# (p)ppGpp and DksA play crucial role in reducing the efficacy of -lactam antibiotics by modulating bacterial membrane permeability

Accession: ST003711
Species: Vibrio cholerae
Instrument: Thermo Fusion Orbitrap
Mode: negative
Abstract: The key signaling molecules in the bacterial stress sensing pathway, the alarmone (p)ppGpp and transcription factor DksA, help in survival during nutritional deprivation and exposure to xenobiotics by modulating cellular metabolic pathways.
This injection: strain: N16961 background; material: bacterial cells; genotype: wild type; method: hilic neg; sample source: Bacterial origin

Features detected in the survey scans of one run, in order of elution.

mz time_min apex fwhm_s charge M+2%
578.7195 6.73 5.6e3 25 - -
502.7895 6.76 1.4e4 30 - -
486.8154 6.76 1.2e4 30 - -
135.9208 6.76 1.2e4 34 - -
268.8140 6.76 8.4e3 30 - -
124.0402 6.76 6.8e3 92 - -
600.7666 6.76 6.3e3 28 - -
242.9854 6.76 6.3e3 53 - -
524.7719 6.76 6.0e3 39 - -
576.7220 6.76 5.2e3 32 - -
110.8988 6.79 4.7e4 35 - -
159.9652 6.79 1.3e4 37 - -
143.9155 6.79 9.9e3 34 - -
464.7683 6.79 7.1e3 30 - -
560.7479 6.79 7.1e3 25 - -
248.8115 6.79 6.7e3 30 - -
262.8456 6.79 5.9e3 32 - -
346.9283 6.79 5.1e3 34 - -
141.0920 6.79 5.1e3 58 - -
92.9278 6.82 2.4e4 34 - -
118.9694 6.82 1.8e4 32 - -
391.0212 6.82 1.0e4 111 - -
135.8947 6.82 1.0e4 51 - -
488.8130 6.82 8.2e3 30 - -
140.9860 6.82 7.5e3 46 - -
330.8147 6.82 7.3e3 30 - -
504.7869 6.82 7.2e3 37 - -
282.2521 6.82 6.4e3 51 - -
143.9913 6.82 5.8e3 25 - -
562.7455 6.82 5.4e3 27 - -
273.0319 6.85 2.3e4 9 - -
231.1351 6.85 1.3e4 7 - -
160.9113 6.85 7.9e3 41 - -
279.2332 6.85 7.5e3 53 - -
371.0089 6.85 7.4e3 9 - -
354.8594 6.85 7.3e3 34 - -
396.9090 6.85 7.2e3 30 - -
270.9161 6.85 6.5e3 30 - -
143.0210 6.85 6.4e3 46 - -
452.8365 6.85 5.8e3 18 - -
265.1481 6.85 5.6e3 23 - -
110.8999 6.85 5.1e3 30 - -
158.9117 6.88 6.9e3 58 - -
222.9681 6.88 6.6e3 11 - -
112.9991 6.88 6.1e3 50 - -
312.1722 6.88 6.1e3 43 - -
169.0869 6.88 5.9e3 34 - -
156.0012 6.88 5.0e3 34 - -
111.0198 6.91 5.4e4 7 - -
115.0399 6.91 4.4e4 119 - -
220.9711 6.91 1.7e4 35 - -
300.9767 6.91 1.6e4 9 - -
145.0869 6.91 9.9e3 62 - -
185.1547 6.91 8.2e3 50 - -
837.1245 6.91 6.9e3 7 - -
125.0355 6.91 6.6e3 51 - -
236.9714 6.91 5.0e3 37 - -
227.0440 6.93 4.9e4 9 - -
143.0712 6.93 3.6e4 138 1 -
763.1920 6.93 2.9e4 9 - -
823.2133 6.93 2.3e4 7 - -
711.2208 6.93 1.7e4 7 - -
325.0212 6.93 1.4e4 9 - -
799.1691 6.93 1.1e4 7 - -
211.0701 6.93 8.8e3 7 - -
309.0472 6.93 6.4e3 9 - -
87.0450 6.93 6.2e3 71 - -
185.0819 6.93 6.1e3 39 - -
173.0818 6.93 5.2e3 23 - -
166.9836 6.96 4.6e4 46 - -
510.8600 6.96 9.7e3 34 - -
180.8399 6.96 9.0e3 16 - -
155.0713 6.96 7.0e3 64 - -
171.8742 6.96 6.0e3 53 - -
215.0328 6.96 5.7e3 14 - -
93.0092 6.96 5.5e3 41 - -
608.8374 6.96 5.2e3 14 - -
167.9832 6.96 5.1e3 35 - -
254.8848 6.99 1.5e4 28 - -
236.9186 6.99 1.2e4 18 - -
174.9924 6.99 1.1e4 39 - -
178.8404 6.99 1.1e4 39 - -
172.9578 6.99 9.1e3 23 - -
256.8821 6.99 7.0e3 18 - -
368.8932 6.99 6.4e3 27 - -
344.8486 6.99 6.0e3 18 - -
110.0358 6.99 5.9e3 60 - -
158.0821 6.99 5.5e3 48 - -
230.8403 6.99 5.4e3 25 - -
208.9346 6.99 5.2e3 14 - -
97.0405 6.99 5.1e3 27 - -
144.0664 6.99 5.0e3 28 - -
99.0062 7.02 1.9e4 32 - -
176.8433 7.02 1.8e4 44 - -
278.9293 7.02 1.7e4 30 - -
376.9064 7.02 1.7e4 16 - -
178.8429 7.02 1.6e4 43 - -
346.7886 7.02 1.4e4 35 - -
246.8143 7.02 9.2e3 28 - -
228.8481 7.02 9.0e3 12 - -
